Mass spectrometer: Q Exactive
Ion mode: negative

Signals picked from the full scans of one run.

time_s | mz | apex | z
356 | 367.070 | 7.1e4 | -
356 | 245.031 | 7.1e4 | -
356 | 367.042 | 6.7e4 | -
356 | 190.008 | 6.1e4 | -
356 | 281.028 | 5.8e4 | -
356 | 313.005 | 5.7e4 | -
356 | 171.067 | 4.8e4 | -
356 | 351.057 | 4.2e4 | -
356 | 247.064 | 3.9e4 | -
358 | 228.994 | 4.8e5 | -
358 | 321.064 | 4.5e5 | -
358 | 373.023 | 4.1e5 | -
358 | 281.016 | 3.0e5 | -
358 | 218.031 | 2.8e5 | -
358 | 158.994 | 2.6e5 | -
358 | 118.015 | 2.4e5 | -
358 | 351.022 | 2.3e5 | 1
358 | 72.993 | 2.2e5 | -
358 | 208.986 | 2.0e5 | -
358 | 406.044 | 1.5e5 | -
358 | 256.047 | 1.5e5 | -
358 | 275.041 | 1.4e5 | -
358 | 353.037 | 1.2e5 | -
358 | 387.019 | 1.2e5 | -
358 | 583.061 | 1.1e5 | -
358 | 244.047 | 1.1e5 | -
358 | 235.028 | 9.8e4 | -
358 | 163.018 | 9.4e4 | -
358 | 88.012 | 9.3e4 | -
358 | 422.060 | 9.0e4 | -
358 | 338.045 | 8.4e4 | -
358 | 396.051 | 7.2e4 | -
358 | 118.999 | 7.0e4 | -
358 | 137.025 | 6.3e4 | -
358 | 291.036 | 6.1e4 | -
358 | 325.019 | 5.5e4 | -
358 | 555.067 | 5.4e4 | -
358 | 288.042 | 5.4e4 | -
358 | 164.057 | 4.9e4 | -
358 | 417.048 | 4.5e4 | -
358 | 327.018 | 4.3e4 | -
358 | 348.075 | 4.3e4 | -
358 | 577.086 | 4.2e4 | -
358 | 268.047 | 3.7e4 | -
359 | 365.055 | 2.0e5 | -
359 | 289.038 | 1.5e5 | -
359 | 394.068 | 6.4e4 | -
359 | 410.059 | 4.9e4 | -
359 | 219.015 | 2.3e5 | -
359 | 349.031 | 2.1e5 | -
359 | 100.004 | 1.9e5 | -
359 | 116.983 | 1.7e5 | -
359 | 371.048 | 1.2e5 | -
359 | 162.041 | 1.1e5 | -
359 | 214.120 | 1.1e5 | -
359 | 399.043 | 8.9e4 | -
359 | 160.026 | 7.0e4 | -
359 | 484.095 | 6.7e4 | -
359 | 163.080 | 5.2e4 | -
359 | 330.981 | 5.1e4 | -
359 | 137.941 | 4.7e4 | -
359 | 338.973 | 4.5e4 | -
359 | 436.043 | 4.5e4 | -
359 | 416.066 | 4.4e4 | -
359 | 539.053 | 4.1e4 | -
359 | 443.014 | 4.1e4 | -
359 | 255.063 | 3.8e4 | -
359 | 82.030 | 3.8e4 | -
361 | 408.048 | 3.7e5 | -
361 | 321.047 | 3.5e5 | -
361 | 410.047 | 2.3e5 | -
361 | 395.065 | 2.2e5 | -
361 | 129.024 | 1.5e5 | -
361 | 407.029 | 1.4e5 | 1
361 | 372.027 | 9.4e4 | -
361 | 176.029 | 9.1e4 | -
361 | 174.017 | 7.6e4 | -
361 | 94.030 | 7.1e4 | -
361 | 179.020 | 6.7e4 | -
361 | 336.035 | 6.1e4 | -
361 | 565.051 | 5.6e4 | -
361 | 512.090 | 5.4e4 | -
361 | 72.017 | 5.4e4 | -
361 | 346.043 | 5.1e4 | -
361 | 272.944 | 4.1e4 | -
361 | 259.066 | 3.9e4 | -
362 | 557.066 | 8.8e4 | 1
362 | 366.058 | 4.1e4 | -
362 | 148.034 | 4.5e5 | -
362 | 203.083 | 4.3e5 | -
362 | 124.988 | 2.9e5 | -
362 | 366.041 | 2.5e5 | -
362 | 419.069 | 2.5e5 | 1
362 | 382.064 | 2.5e5 | -
362 | 385.052 | 1.9e5 | 1
362 | 357.057 | 1.9e5 | 1
362 | 327.058 | 1.5e5 | -
362 | 381.079 | 1.4e5 | 1
362 | 210.034 | 1.4e5 | -
362 | 412.075 | 1.2e5 | -
362 | 207.015 | 1.1e5 | -
362 | 287.005 | 1.1e5 | 1
362 | 190.952 | 1.0e5 | -
362 | 123.902 | 9.0e4 | -
362 | 160.062 | 9.0e4 | -
362 | 292.032 | 8.5e4 | -
362 | 209.067 | 7.3e4 | -
362 | 683.115 | 7.1e4 | 1
362 | 429.053 | 6.9e4 | -
362 | 129.026 | 6.5e4 | -
362 | 305.052 | 6.5e4 | -
362 | 172.949 | 6.4e4 | -
362 | 382.036 | 6.3e4 | -
362 | 461.025 | 6.2e4 | -
362 | 169.015 | 5.3e4 | -
364 | 100.012 | 2.9e5 | -
364 | 373.064 | 2.7e5 | 1
364 | 129.025 | 2.1e5 | -
364 | 319.032 | 1.9e5 | -
364 | 403.063 | 7.6e4 | -
364 | 192.040 | 7.3e4 | -
364 | 123.057 | 6.8e4 | -
364 | 173.070 | 6.7e4 | -
364 | 423.040 | 6.4e4 | -
364 | 308.052 | 4.6e4 | -
364 | 255.019 | 4.4e4 | -
364 | 144.968 | 4.1e4 | -
364 | 429.153 | 3.9e4 | -
365 | 406.032 | 3.8e4 | -
365 | 201.089 | 3.9e5 | -
365 | 235.035 | 1.6e5 | -
365 | 181.012 | 8.5e4 | -
365 | 114.992 | 4.8e4 | -
365 | 400.074 | 4.6e4 | -
365 | 391.054 | 4.0e4 | -
367 | 154.058 | 5.1e5 | -
367 | 148.044 | 2.8e5 | -
367 | 295.031 | 1.8e5 | -
367 | 599.021 | 1.1e5 | -
367 | 145.003 | 8.0e4 | -
367 | 174.041 | 6.7e4 | -
367 | 157.051 | 5.5e4 | -
367 | 320.063 | 5.2e4 | -
367 | 142.993 | 4.5e4 | -
367 | 130.993 | 4.3e4 | -
367 | 435.959 | 3.9e4 | -
367 | 250.987 | 3.9e4 | -
367 | 274.057 | 3.8e4 | -
368 | 364.042 | 4.2e5 | -
368 | 380.053 | 2.4e5 | -
368 | 250.057 | 1.1e5 | -
368 | 190.950 | 9.9e4 | -
368 | 359.024 | 9.0e4 | -
368 | 228.000 | 8.5e4 | -
368 | 292.068 | 7.6e4 | -
368 | 194.989 | 7.1e4 | -
368 | 238.979 | 6.3e4 | -
368 | 228.052 | 6.0e4 | -
368 | 390.983 | 6.0e4 | -
368 | 102.028 | 5.0e4 | -
368 | 386.035 | 4.2e4 | -
368 | 318.052 | 4.1e4 | -
368 | 294.047 | 3.8e4 | -
368 | 428.058 | 3.8e4 | -
368 | 438.966 | 3.8e4 | -
368 | 164.057 | 3.7e4 | -
369 | 405.030 | 8.0e4 | -
369 | 343.029 | 6.6e4 | -
369 | 163.018 | 1.1e5 | -
369 | 112.004 | 7.7e4 | -
369 | 377.035 | 6.6e4 | -
369 | 162.970 | 6.4e4 | -
369 | 315.034 | 4.8e4 | -
371 | 171.030 | 7.7e4 | -
371 | 226.013 | 6.1e4 | -
371 | 426.057 | 5.3e4 | -
371 | 130.051 | 4.9e4 | -
371 | 361.040 | 4.3e4 | -
371 | 189.041 | 4.2e4 | -
371 | 141.031 | 4.1e4 | -
372 | 459.026 | 5.4e4 | -
372 | 402.109 | 4.3e4 | -
374 | 165.029 | 2.0e5 | -
374 | 129.025 | 1.2e5 | -
374 | 191.029 | 1.1e5 | -
374 | 191.027 | 8.1e4 | -
375 | 169.015 | 3.9e4 | -
375 | 293.069 | 3.8e4 | -
377 | 391.054 | 4.3e4 | -
377 | 127.040 | 3.8e4 | -
378 | 218.104 | 5.3e4 | -
378 | 305.033 | 4.3e4 | -
380 | 191.011 | 1.2e5 | -
380 | 179.057 | 8.3e4 | -
380 | 191.090 | 7.3e4 | -
380 | 129.059 | 7.2e4 | -
380 | 255.013 | 7.0e4 | -
380 | 163.080 | 6.8e4 | -
380 | 145.003 | 4.5e4 | -
381 | 435.040 | 1.2e5 | -
381 | 129.016 | 7.6e4 | -
381 | 154.088 | 5.7e4 | -
381 | 145.009 | 5.7e4 | -
381 | 378.049 | 5.7e4 | -
381 | 273.073 | 4.9e4 | -
381 | 123.057 | 4.6e4 | -
381 | 264.161 | 4.5e4 | -
381 | 145.051 | 4.4e4 | -
381 | 188.021 | 4.0e4 | -
383 | 479.068 | 7.7e4 | -
383 | 397.009 | 7.1e4 | -
383 | 128.981 | 6.5e4 | -
383 | 266.999 | 6.2e4 | -
383 | 190.951 | 5.3e4 | -
383 | 146.025 | 4.4e4 | -
383 | 432.119 | 4.2e4 | -
383 | 352.042 | 4.0e4 | -
384 | 261.043 | 2.2e5 | 1
384 | 260.046 | 4.7e4 | -
384 | 408.060 | 4.6e5 | 1
384 | 393.049 | 3.6e5 | 1
384 | 427.055 | 3.2e5 | 1
384 | 599.021 | 1.6e5 | -
384 | 426.071 | 1.3e5 | -
384 | 129.015 | 1.1e5 | -
384 | 425.004 | 9.4e4 | -
384 | 302.052 | 8.9e4 | -
384 | 397.044 | 7.9e4 | -
384 | 439.055 | 7.2e4 | -
384 | 375.038 | 6.2e4 | -
384 | 152.981 | 5.5e4 | -
384 | 244.047 | 5.3e4 | -
384 | 304.068 | 4.7e4 | -
384 | 189.022 | 4.5e4 | -
384 | 272.040 | 4.4e4 | -
384 | 292.068 | 4.4e4 | -
384 | 274.057 | 4.4e4 | -
386 | 351.039 | 2.3e5 | -
386 | 163.018 | 1.2e5 | -
386 | 191.013 | 9.7e4 | -
386 | 369.014 | 7.4e4 | -
386 | 368.056 | 7.2e4 | -
386 | 100.986 | 5.4e4 | -
387 | 243.013 | 4.6e4 | -
389 | 191.029 | 7.5e4 | -
390 | 129.024 | 6.9e4 | -
393 | 362.055 | 3.5e5 | -
393 | 163.018 | 1.0e5 | -
393 | 165.020 | 4.2e4 | -
393 | 381.069 | 3.9e4 | -
393 | 185.112 | 3.8e4 | -
395 | 407.046 | 7.3e4 | -
397 | 509.079 | 4.8e4 | -
398 | 128.981 | 4.8e4 | -
398 | 194.989 | 4.5e4 | -
399 | 361.058 | 8.7e4 | -
399 | 379.059 | 6.6e4 | -
400 | 162.971 | 6.5e4 | -
400 | 453.051 | 5.8e4 | -
400 | 333.063 | 5.5e4 | -
400 | 154.088 | 4.2e4 | -
400 | 145.003 | 3.8e4 | -
401 | 334.059 | 2.0e5 | -
401 | 155.002 | 1.7e5 | -
403 | 129.015 | 6.5e4 | -
404 | 443.069 | 8.8e4 | -
404 | 621.077 | 5.6e4 | -
404 | 157.051 | 5.2e4 | -
404 | 316.037 | 5.0e4 | -
404 | 152.981 | 4.5e4 | -
404 | 335.063 | 4.2e4 | -
404 | 223.035 | 4.0e4 | -
404 | 200.105 | 4.0e4 | -
405 | 380.065 | 2.6e5 | -
405 | 317.033 | 1.3e5 | -
406 | 465.051 | 1.4e5 | -
406 | 129.025 | 6.2e4 | -
406 | 350.042 | 6.1e4 | -
406 | 333.028 | 5.9e4 | -
406 | 335.027 | 4.7e4 | -
406 | 221.067 | 4.1e4 | -
407 | 809.129 | 8.6e4 | 1
407 | 353.054 | 7.2e4 | -
407 | 352.070 | 5.9e4 | -
407 | 159.015 | 4.5e4 | -
407 | 128.981 | 4.3e4 | -
409 | 306.065 | 3.4e5 | -
409 | 206.067 | 5.4e4 | -
410 | 134.046 | 1.8e5 | -
410 | 808.131 | 4.0e4 | -
411 | 653.103 | 4.4e4 | -
412 | 306.052 | 1.4e5 | -
412 | 199.023 | 6.1e4 | -
413 | 236.005 | 2.0e5 | -
413 | 310.050 | 7.5e4 | -
416 | 209.067 | 5.4e4 | -
416 | 146.025 | 4.2e4 | -
416 | 841.157 | 4.1e4 | -
416 | 145.021 | 4.0e4 | -
416 | 344.056 | 3.9e4 | -
418 | 623.093 | 6.5e4 | -
418 | 591.065 | 4.5e4 | -
419 | 390.074 | 1.5e5 | -
419 | 392.074 | 8.1e4 | 1
419 | 121.082 | 6.7e4 | -
419 | 162.970 | 6.1e4 | -
421 | 641.102 | 4.6e4 | 1
421 | 132.982 | 4.2e4 | -
421 | 211.023 | 3.8e4 | -
422 | 145.010 | 5.5e4 | -
424 | 234.976 | 6.6e4 | -
424 | 887.161 | 4.6e4 | -
424 | 129.015 | 4.4e4 | -
425 | 343.053 | 2.5e5 | -
425 | 141.017 | 2.2e5 | -
425 | 147.947 | 5.5e4 | -
425 | 148.044 | 5.1e4 | -
425 | 130.993 | 5.1e4 | -
425 | 218.080 | 4.3e4 | -
425 | 201.089 | 3.8e4 | -
426 | 551.106 | 6.8e4 | -
426 | 669.097 | 6.0e4 | 1
427 | 307.068 | 1.9e5 | 1
427 | 292.032 | 6.0e4 | -
427 | 174.993 | 5.9e4 | -
427 | 459.057 | 5.4e4 | -
427 | 217.004 | 5.1e4 | -
427 | 372.080 | 4.0e4 | -
428 | 201.026 | 4.7e5 | 1
428 | 354.069 | 1.2e5 | -
428 | 325.042 | 7.1e4 | -
428 | 499.095 | 5.9e4 | -
428 | 369.015 | 4.9e4 | -
428 | 83.025 | 4.3e4 | -
428 | 125.025 | 4.2e4 | -
428 | 154.088 | 3.9e4 | -
429 | 320.063 | 2.4e5 | -
429 | 302.052 | 1.4e5 | 1
429 | 519.080 | 1.2e5 | 1
430 | 269.078 | 2.8e5 | 1
430 | 436.092 | 2.5e5 | -
430 | 436.079 | 2.3e5 | -
430 | 348.076 | 2.2e5 | -
430 | 231.052 | 1.8e5 | -
430 | 338.074 | 1.7e5 | -
430 | 259.058 | 1.5e5 | -
430 | 379.053 | 1.5e5 | -
430 | 855.136 | 1.4e5 | 1
430 | 260.041 | 9.8e4 | -
430 | 335.080 | 9.5e4 | -
430 | 933.166 | 8.5e4 | -
430 | 435.095 | 7.0e4 | -
430 | 323.079 | 6.6e4 | -
430 | 250.057 | 5.9e4 | -
430 | 347.079 | 5.6e4 | -
430 | 287.052 | 5.1e4 | -
430 | 777.103 | 5.1e4 | -
430 | 362.074 | 4.4e4 | -
430 | 168.031 | 4.0e4 | -
431 | 453.105 | 3.3e5 | -
431 | 324.066 | 5.6e4 | -
431 | 119.035 | 5.3e5 | -
431 | 378.058 | 4.2e5 | -
431 | 293.052 | 2.7e5 | -
431 | 134.049 | 2.2e5 | -
431 | 247.027 | 2.2e5 | -
431 | 321.065 | 2.0e5 | -
431 | 332.040 | 1.8e5 | -
431 | 331.043 | 1.7e5 | -
431 | 339.058 | 1.6e5 | -
431 | 291.053 | 1.5e5 | -
431 | 261.043 | 1.3e5 | -
431 | 481.101 | 1.3e5 | 1
431 | 171.067 | 1.3e5 | -
431 | 491.085 | 1.1e5 | -
431 | 381.086 | 1.1e5 | -
431 | 415.074 | 1.0e5 | -
431 | 854.142 | 7.3e4 | -
431 | 395.048 | 5.9e4 | -
431 | 128.982 | 5.5e4 | -
431 | 237.062 | 5.1e4 | -
431 | 369.068 | 5.1e4 | -
431 | 932.171 | 4.8e4 | -
431 | 283.058 | 4.8e4 | -
431 | 246.031 | 4.7e4 | -
431 | 112.986 | 4.6e4 | -
431 | 915.153 | 4.5e4 | -
431 | 259.130 | 4.5e4 | -
431 | 194.989 | 4.4e4 | -
431 | 425.075 | 4.4e4 | -
431 | 271.058 | 4.0e4 | -
431 | 376.070 | 3.8e4 | -
431 | 187.073 | 3.8e4 | -
433 | 323.063 | 4.8e5 | -
433 | 169.015 | 4.5e5 | 1
433 | 207.051 | 2.3e5 | -
433 | 186.017 | 1.7e5 | -
433 | 124.004 | 9.7e4 | -
433 | 156.007 | 7.5e4 | -
433 | 132.030 | 7.0e4 | -
